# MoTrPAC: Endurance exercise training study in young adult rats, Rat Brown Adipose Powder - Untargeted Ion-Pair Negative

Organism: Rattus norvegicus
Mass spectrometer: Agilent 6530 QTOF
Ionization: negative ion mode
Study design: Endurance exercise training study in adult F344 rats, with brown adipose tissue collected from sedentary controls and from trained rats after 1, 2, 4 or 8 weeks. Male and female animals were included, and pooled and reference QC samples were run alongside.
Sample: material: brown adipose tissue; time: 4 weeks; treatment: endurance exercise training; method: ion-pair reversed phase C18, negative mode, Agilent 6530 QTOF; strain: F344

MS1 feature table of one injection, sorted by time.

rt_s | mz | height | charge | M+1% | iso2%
928 | 633.353 | 3.3e3 | 1 | 36 | -
928 | 498.248 | 2.8e3 | - | - | -
929 | 848.581 | 5.5e3 | 1 | 54 | -
929 | 821.433 | 3.8e3 | 1 | 69 | -
929 | 315.232 | 3.3e3 | - | - | -
929 | 996.742 | 3.3e3 | - | - | -
929 | 435.253 | 2.6e3 | - | - | -
930 | 677.454 | 4.0e3 | - | - | -
930 | 655.473 | 3.6e3 | - | - | -
930 | 494.214 | 3.3e3 | - | - | -
930 | 511.305 | 3.2e3 | - | - | -
930 | 678.456 | 3.0e3 | - | - | -
930 | 656.475 | 2.7e3 | - | - | -
930 | 497.188 | 2.2e3 | - | - | -
930 | 491.240 | 2.1e3 | - | - | -
931 | 544.282 | 4.2e3 | - | - | -
931 | 413.293 | 3.1e3 | - | - | -
931 | 444.308 | 2.3e3 | - | - | -
932 | 439.274 | 8.2e3 | 1 | 30 | -
932 | 1094.651 | 7.1e3 | 1 | 59 | 26
932 | 1120.668 | 4.3e3 | 1 | 67 | -
932 | 1179.632 | 3.7e3 | 1 | 66 | -
932 | 763.325 | 3.2e3 | 1 | 39 | -
933 | 241.218 | 9.4e3 | 1 | 14 | -
933 | 483.300 | 7.7e3 | 1 | 27 | -
933 | 766.299 | 4.6e3 | 1 | 32 | -
933 | 1058.593 | 4.2e3 | 1 | 73 | -
933 | 1143.569 | 3.2e3 | - | - | -
934 | 1194.162 | 7.3e3 | 1 | 28 | 13
934 | 606.239 | 5.9e3 | 1 | 28 | -
934 | 527.327 | 4.3e3 | 1 | 39 | -
934 | 518.288 | 3.8e3 | 1 | 34 | -
934 | 499.279 | 2.8e3 | - | - | -
934 | 529.431 | 2.3e3 | - | - | -
935 | 691.216 | 5.8e3 | 1 | 31 | -
935 | 470.213 | 5.7e3 | - | - | -
935 | 776.192 | 3.6e3 | 1 | 20 | -
935 | 861.171 | 3.0e3 | 1 | 38 | -
935 | 946.148 | 2.7e3 | - | - | -
936 | 623.415 | 8.8e3 | 1 | 40 | -
936 | 796.259 | 4.9e3 | 1 | 34 | -
936 | 782.568 | 4.5e3 | - | - | -
936 | 485.145 | 4.2e3 | 1 | 35 | 52
936 | 504.310 | 4.0e3 | - | - | -
936 | 711.280 | 3.6e3 | 1 | 28 | -
936 | 798.565 | 3.6e3 | 1 | 57 | -
936 | 467.238 | 3.3e3 | - | - | -
936 | 881.236 | 3.3e3 | 1 | 31 | -
936 | 558.261 | 3.2e3 | - | - | -
936 | 743.447 | 3.2e3 | - | - | -
936 | 626.306 | 3.1e3 | - | - | -
936 | 615.378 | 2.6e3 | - | - | -
936 | 966.214 | 2.3e3 | - | - | -
936 | 341.317 | 2.2e3 | - | - | -
937 | 609.352 | 6.4e3 | 1 | 41 | -
937 | 737.486 | 4.3e3 | 1 | 64 | -
937 | 606.376 | 3.2e3 | 1 | 28 | -
937 | 358.297 | 2.7e3 | - | - | -
938 | 609.277 | 8.7e3 | 1 | 36 | -
938 | 466.295 | 7.8e3 | 1 | 30 | -
938 | 631.259 | 4.9e3 | - | - | -
938 | 716.238 | 3.8e3 | - | - | -
938 | 520.312 | 3.4e3 | - | - | -
938 | 801.216 | 3.0e3 | - | - | -
938 | 132.924 | 2.9e3 | - | - | -
938 | 594.343 | 2.5e3 | - | - | -
938 | 971.170 | 2.3e3 | - | - | -
938 | 546.285 | 2.2e3 | - | - | -
938 | 812.585 | 2.2e3 | - | - | -
938 | 886.193 | 2.1e3 | - | - | -
939 | 511.304 | 8.0e3 | 1 | 31 | -
939 | 316.921 | 4.6e3 | - | - | -
939 | 605.454 | 4.0e3 | - | - | -
939 | 475.246 | 3.7e3 | - | - | -
940 | 656.314 | 7.6e3 | 1 | 31 | -
940 | 788.582 | 7.1e3 | 1 | 52 | 28
940 | 826.270 | 7.1e3 | 1 | 44 | 18
940 | 547.277 | 6.9e3 | 1 | 33 | -
940 | 911.245 | 6.3e3 | 1 | 32 | -
940 | 996.224 | 5.4e3 | 1 | 37 | -
940 | 717.234 | 5.1e3 | 1 | 25 | -
940 | 632.257 | 4.9e3 | 1 | 35 | -
940 | 741.291 | 4.5e3 | - | - | -
940 | 1081.200 | 3.2e3 | 1 | 56 | -
940 | 458.170 | 3.1e3 | - | - | -
940 | 1166.177 | 2.9e3 | 1 | 40 | -
940 | 972.164 | 2.7e3 | - | - | -
940 | 887.190 | 2.5e3 | 1 | 42 | -
941 | 299.259 | 9.4e3 | 1 | 19 | -
941 | 241.217 | 9.2e3 | - | - | -
941 | 461.144 | 8.8e3 | 1 | 24 | 38
941 | 449.188 | 8.4e3 | - | - | -
941 | 443.239 | 7.5e3 | 1 | 24 | -
941 | 663.458 | 6.4e3 | 1 | 46 | -
941 | 680.296 | 5.6e3 | 1 | 27 | -
941 | 609.527 | 4.3e3 | 1 | 41 | -
941 | 774.566 | 3.7e3 | 1 | 66 | -
941 | 802.210 | 3.4e3 | 1 | 35 | -
941 | 850.251 | 2.8e3 | - | - | -
941 | 884.681 | 2.5e3 | - | - | -
941 | 667.435 | 2.5e3 | - | - | -
941 | 1057.142 | 2.4e3 | - | - | -
941 | 531.193 | 2.4e3 | - | - | -
941 | 528.218 | 2.1e3 | - | - | -
942 | 765.274 | 3.0e3 | - | - | -
942 | 580.117 | 2.3e3 | - | - | -
943 | 1166.696 | 7.4e3 | 1 | 15 | -
943 | 567.342 | 3.6e3 | - | - | -
943 | 651.078 | 2.9e3 | 1 | 31 | -
944 | 996.741 | 9.6e3 | - | - | -
944 | 231.943 | 5.3e3 | - | - | -
944 | 416.285 | 3.1e3 | - | - | -
944 | 631.472 | 3.1e3 | - | - | -
944 | 1038.020 | 2.9e3 | 1 | 32 | -
944 | 566.101 | 2.4e3 | - | - | -
945 | 820.221 | 2.9e3 | - | - | -
945 | 481.124 | 2.7e3 | - | - | -
945 | 384.312 | 2.6e3 | 1 | 30 | -
945 | 382.131 | 2.3e3 | - | - | -
945 | 577.307 | 2.1e3 | - | - | -
946 | 494.299 | 5.3e3 | 1 | 40 | -
946 | 540.366 | 4.9e3 | - | - | -
946 | 565.289 | 4.9e3 | - | - | -
946 | 650.267 | 3.5e3 | - | - | -
946 | 735.243 | 3.4e3 | 1 | 25 | -
946 | 681.488 | 2.8e3 | 1 | 59 | -
946 | 511.161 | 2.8e3 | - | - | -
946 | 798.274 | 2.1e3 | - | - | -
947 | 805.438 | 7.1e3 | 1 | 50 | 17
947 | 852.613 | 6.3e3 | 1 | 64 | -
947 | 706.312 | 2.9e3 | - | - | -
947 | 390.312 | 2.5e3 | - | - | -
947 | 496.231 | 2.5e3 | - | - | -
947 | 387.287 | 2.1e3 | - | - | -
948 | 1180.194 | 8.1e3 | 1 | 34 | 15
948 | 1108.713 | 7.7e3 | 1 | 50 | -
948 | 667.355 | 5.8e3 | 1 | 26 | -
948 | 1193.691 | 5.1e3 | 1 | 61 | 16
950 | 267.233 | 9.9e3 | 1 | 27 | -
950 | 415.306 | 4.4e3 | - | - | -
950 | 62.987 | 2.8e3 | - | - | -
950 | 495.139 | 2.5e3 | - | - | -
950 | 472.242 | 2.2e3 | - | - | -
951 | 974.384 | 3.2e3 | 1 | 70 | -
951 | 736.056 | 2.6e3 | - | - | -
952 | 569.360 | 4.4e3 | 1 | 44 | -
952 | 610.373 | 3.9e3 | - | - | -
952 | 596.355 | 3.2e3 | - | - | -
952 | 868.064 | 3.1e3 | 1 | 26 | -
952 | 390.306 | 2.5e3 | - | - | -
953 | 602.350 | 4.4e3 | 1 | 43 | -
953 | 611.373 | 3.4e3 | 1 | 48 | -
953 | 1122.996 | 3.0e3 | 1 | 31 | -
953 | 953.041 | 2.7e3 | 1 | 33 | -
954 | 401.899 | 9.8e3 | - | - | -
954 | 1081.718 | 8.5e3 | - | - | -
954 | 715.415 | 3.8e3 | 1 | 67 | -
955 | 250.145 | 3.9e3 | - | - | -
955 | 978.418 | 2.9e3 | 1 | 51 | -
955 | 877.498 | 2.8e3 | 1 | 60 | -
955 | 450.298 | 2.3e3 | - | - | -
956 | 829.264 | 1.0e4 | 1 | 29 | -
956 | 1032.368 | 9.3e3 | 1 | 50 | 25
956 | 914.242 | 7.3e3 | 1 | 28 | -
956 | 999.218 | 6.5e3 | 1 | 29 | -
956 | 1084.195 | 5.6e3 | - | - | -
956 | 390.226 | 4.9e3 | 1 | 26 | -
956 | 489.355 | 4.6e3 | 1 | 32 | -
956 | 1169.173 | 4.0e3 | 1 | 37 | -
956 | 387.252 | 3.9e3 | - | - | -
956 | 571.353 | 3.4e3 | - | - | -
956 | 161.093 | 2.8e3 | - | - | -
956 | 1054.350 | 2.7e3 | 1 | 73 | 43
957 | 905.198 | 9.5e3 | 1 | 35 | -
957 | 990.174 | 8.2e3 | - | - | -
957 | 486.380 | 7.2e3 | 1 | 38 | -
957 | 1160.130 | 4.9e3 | - | - | -
957 | 568.376 | 3.1e3 | - | - | -
957 | 205.083 | 2.1e3 | - | - | -
958 | 961.627 | 8.0e3 | 1 | 55 | -
958 | 970.670 | 5.0e3 | 1 | 59 | -
958 | 543.307 | 4.7e3 | - | - | -
958 | 983.608 | 3.5e3 | - | - | -
958 | 1068.585 | 2.6e3 | - | - | -
959 | 1173.630 | 6.5e3 | 1 | 68 | 29
959 | 1075.715 | 5.7e3 | 1 | 60 | -
959 | 828.613 | 3.2e3 | - | - | -
959 | 644.318 | 2.7e3 | - | - | -
959 | 647.290 | 2.6e3 | - | - | -
959 | 1097.696 | 2.5e3 | 1 | 54 | -
959 | 500.265 | 2.4e3 | 1 | 26 | -
960 | 835.549 | 5.2e3 | 1 | 46 | -
960 | 415.309 | 4.0e3 | 1 | 28 | -
961 | 568.364 | 8.8e3 | - | - | -
961 | 1190.721 | 5.9e3 | 1 | 63 | 28
961 | 749.359 | 5.2e3 | 1 | 32 | -
961 | 437.269 | 4.8e3 | 1 | 21 | -
961 | 558.332 | 4.2e3 | - | - | -
961 | 143.992 | 4.1e3 | - | - | -
961 | 1187.744 | 4.0e3 | 1 | 52 | 20
961 | 746.385 | 3.8e3 | 1 | 28 | -
961 | 848.548 | 2.9e3 | - | - | -
961 | 610.407 | 2.4e3 | 1 | 42 | -
961 | 789.447 | 2.3e3 | 1 | 63 | -
962 | 752.333 | 4.5e3 | 1 | 32 | -
962 | 834.533 | 4.3e3 | - | - | -
962 | 560.333 | 2.3e3 | - | - | -
962 | 878.631 | 2.3e3 | - | - | -
963 | 355.265 | 1.0e4 | 1 | 37 | -
963 | 293.249 | 2.2e3 | - | - | -
964 | 506.326 | 6.5e3 | 1 | 35 | -
964 | 578.365 | 3.1e3 | 1 | 40 | 32
965 | 422.214 | 1.0e4 | 1 | 20 | -
965 | 863.574 | 9.5e3 | 1 | 50 | 20
965 | 615.459 | 6.9e3 | 1 | 35 | -
965 | 945.576 | 3.3e3 | 1 | 34 | -
965 | 1056.817 | 3.1e3 | 1 | 65 | -
965 | 811.678 | 2.6e3 | 1 | 66 | -
965 | 948.554 | 2.1e3 | - | - | -
966 | 419.241 | 8.3e3 | 1 | 22 | -
966 | 437.145 | 6.7e3 | 1 | 21 | 50
966 | 425.188 | 4.7e3 | 1 | 25 | -
966 | 618.432 | 4.0e3 | 1 | 28 | -
966 | 504.217 | 2.2e3 | - | - | -
966 | 1051.517 | 2.1e3 | - | - | -
967 | 608.393 | 5.7e3 | 1 | 28 | -
967 | 549.345 | 4.0e3 | 1 | 32 | -
967 | 434.169 | 3.3e3 | - | - | -
968 | 611.367 | 1.0e4 | - | - | -
968 | 612.359 | 4.6e3 | - | - | -
971 | 559.472 | 2.7e3 | - | - | -
972 | 413.268 | 8.5e3 | 1 | 32 | -
972 | 854.627 | 5.0e3 | 1 | 57 | -
972 | 669.460 | 2.4e3 | - | - | -
972 | 732.454 | 2.2e3 | 1 | 65 | -
973 | 463.161 | 8.1e3 | 1 | 26 | 45
973 | 670.463 | 6.8e3 | 1 | 40 | -
973 | 451.205 | 6.6e3 | 1 | 19 | -
973 | 886.611 | 2.9e3 | - | - | -
973 | 889.590 | 2.8e3 | 1 | 53 | -
973 | 685.519 | 2.7e3 | - | - | -
973 | 530.233 | 2.4e3 | 1 | 31 | -
973 | 717.505 | 2.3e3 | - | - | -
974 | 445.255 | 8.9e3 | 1 | 23 | -
974 | 667.489 | 5.9e3 | 1 | 38 | -
974 | 611.544 | 4.5e3 | 1 | 43 | -
974 | 537.489 | 3.0e3 | 1 | 39 | -
974 | 889.724 | 2.7e3 | 1 | 70 | -
974 | 533.207 | 2.4e3 | - | - | -
974 | 460.186 | 2.3e3 | - | - | -
976 | 771.480 | 2.5e3 | 1 | 54 | -
976 | 769.324 | 2.2e3 | 1 | 47 | -
977 | 596.393 | 6.5e3 | - | - | -
977 | 939.277 | 2.4e3 | - | - | -
978 | 634.270 | 5.6e3 | 1 | 24 | -
978 | 494.301 | 4.6e3 | - | - | -
978 | 889.202 | 3.6e3 | - | - | -
978 | 974.181 | 3.2e3 | 1 | 28 | -
979 | 549.293 | 6.6e3 | 1 | 29 | -
979 | 578.351 | 4.5e3 | 1 | 25 | 15
979 | 804.225 | 4.4e3 | 1 | 25 | -
979 | 719.247 | 4.1e3 | 1 | 34 | -
979 | 1059.157 | 2.4e3 | - | - | -
980 | 373.296 | 3.4e3 | - | - | -
982 | 569.357 | 4.8e3 | 1 | 34 | -
982 | 354.226 | 2.2e3 | - | - | -
982 | 351.252 | 2.2e3 | - | - | -
983 | 130.944 | 4.2e3 | - | - | -
984 | 492.319 | 4.2e3 | 1 | 47 | -
985 | 708.328 | 2.7e3 | 1 | 30 | -
985 | 391.294 | 2.7e3 | - | - | -
985 | 1039.232 | 2.4e3 | - | - | -
986 | 443.249 | 3.9e3 | 1 | 31 | -
987 | 596.393 | 8.0e3 | 1 | 36 | -
987 | 392.242 | 6.5e3 | 1 | 19 | -
987 | 389.268 | 5.9e3 | 1 | 29 | -
987 | 386.328 | 4.1e3 | - | - | -
987 | 854.301 | 4.1e3 | 1 | 30 | -
987 | 444.316 | 3.5e3 | 1 | 34 | -
987 | 939.277 | 3.0e3 | - | - | -
987 | 769.324 | 2.6e3 | 1 | 32 | -
988 | 357.280 | 3.7e3 | - | - | -
988 | 467.286 | 3.3e3 | - | - | -
988 | 684.346 | 3.2e3 | 1 | 32 | -
988 | 1024.256 | 2.3e3 | 1 | 39 | -
991 | 861.504 | 4.6e3 | - | - | -
991 | 852.542 | 3.5e3 | - | - | -
992 | 351.251 | 2.8e3 | - | - | -
992 | 495.140 | 2.5e3 | - | - | -
992 | 417.323 | 2.2e3 | - | - | -
993 | 354.227 | 3.4e3 | - | - | -
993 | 763.539 | 2.8e3 | - | - | -
995 | 980.433 | 3.5e3 | 1 | 47 | -
996 | 716.458 | 2.2e3 | 1 | 46 | -
997 | 772.514 | 3.1e3 | 1 | 44 | -
997 | 748.486 | 2.7e3 | 1 | 57 | -
998 | 459.329 | 3.6e3 | - | - | -
998 | 571.373 | 3.5e3 | 1 | 41 | -
998 | 848.561 | 2.9e3 | - | - | -
999 | 572.311 | 3.5e3 | 1 | 52 | -
1000 | 295.264 | 9.8e3 | 1 | 31 | -
1003 | 843.578 | 3.2e3 | - | - | -
1006 | 417.323 | 9.4e3 | 1 | 35 | -
1007 | 415.325 | 2.8e3 | - | - | -
1009 | 544.281 | 5.7e3 | 1 | 45 | 20
1009 | 848.541 | 3.3e3 | - | - | -
1009 | 590.392 | 2.2e3 | - | - | -
1010 | 721.314 | 5.2e3 | 1 | 31 | -
1010 | 333.280 | 5.2e3 | 1 | 23 | -
1010 | 1061.223 | 2.3e3 | 1 | 39 | -
1011 | 636.337 | 9.1e3 | 1 | 37 | -
1011 | 847.568 | 4.4e3 | - | - | -
1011 | 806.292 | 4.0e3 | 1 | 44 | -
1011 | 891.269 | 3.4e3 | 1 | 41 | -
1011 | 976.247 | 2.9e3 | - | - | -
1011 | 602.364 | 2.8e3 | - | - | -
1012 | 580.382 | 5.5e3 | 1 | 36 | -
1013 | 835.535 | 2.1e3 | - | - | -
1014 | 369.300 | 2.5e3 | - | - | -
1015 | 484.277 | 3.3e3 | 1 | 51 | -
1016 | 577.375 | 5.2e3 | 1 | 37 | -
1016 | 610.409 | 3.4e3 | 1 | 47 | -
1016 | 606.398 | 2.9e3 | - | - | -
1016 | 662.352 | 2.2e3 | 1 | 42 | -
1017 | 640.371 | 7.7e3 | 1 | 44 | 12
1017 | 613.383 | 7.6e3 | - | - | -
1017 | 792.522 | 3.1e3 | - | - | -
1019 | 848.522 | 4.7e3 | - | - | -
1020 | 793.535 | 3.3e3 | 1 | 48 | -
1020 | 494.329 | 2.3e3 | - | - | -
1022 | 465.176 | 6.9e3 | 1 | 30 | 39
1022 | 453.220 | 5.0e3 | - | - | -
1022 | 613.559 | 4.1e3 | 1 | 51 | -
1022 | 359.296 | 3.5e3 | - | - | -
1022 | 463.288 | 2.4e3 | - | - | -
1023 | 447.271 | 7.6e3 | 1 | 33 | -
1023 | 671.521 | 5.8e3 | 1 | 49 | -
1023 | 923.508 | 4.6e3 | 1 | 63 | -
1023 | 1011.861 | 3.9e3 | - | - | -
1023 | 1029.875 | 3.5e3 | 1 | 81 | 49
1023 | 674.495 | 3.5e3 | - | - | -
1023 | 895.770 | 2.8e3 | 1 | 60 | -
1023 | 532.248 | 2.4e3 | - | - | -
1024 | 983.816 | 3.4e3 | 1 | 51 | -
1024 | 462.201 | 2.7e3 | - | - | -
1026 | 1012.860 | 2.9e3 | - | - | -
1027 | 572.313 | 5.1e3 | 1 | 34 | -
1027 | 848.575 | 2.3e3 | - | - | -
1028 | 593.551 | 4.4e3 | 1 | 33 | -
1028 | 615.534 | 4.3e3 | 1 | 52 | -
1029 | 491.192 | 3.0e3 | - | - | -
1030 | 977.912 | 9.7e3 | 1 | 73 | 44
1030 | 564.345 | 5.5e3 | 1 | 37 | -
1030 | 1011.849 | 4.0e3 | - | - | -
1030 | 641.551 | 3.5e3 | 1 | 48 | -
1030 | 619.567 | 3.3e3 | 1 | 59 | -
1030 | 476.261 | 3.1e3 | - | - | -
1030 | 473.286 | 2.7e3 | - | - | -
1031 | 668.406 | 2.4e3 | - | - | -
1031 | 833.546 | 2.2e3 | - | - | -
1035 | 409.312 | 9.9e3 | 1 | 30 | -
1036 | 945.492 | 2.6e3 | - | - | -
1036 | 803.616 | 2.1e3 | - | - | -
1037 | 446.332 | 4.4e3 | - | - | -
1037 | 373.311 | 3.9e3 | - | - | -
1038 | 463.290 | 9.1e3 | 1 | 35 | -
1038 | 606.380 | 6.1e3 | 1 | 50 | -
1038 | 684.397 | 4.6e3 | 1 | 50 | -
1039 | 621.401 | 3.3e3 | 1 | 37 | -
1039 | 794.562 | 2.3e3 | - | - | -
1042 | 472.347 | 6.0e3 | 1 | 29 | -
1043 | 62.987 | 2.3e3 | - | - | -
1044 | 781.561 | 2.8e3 | - | - | -
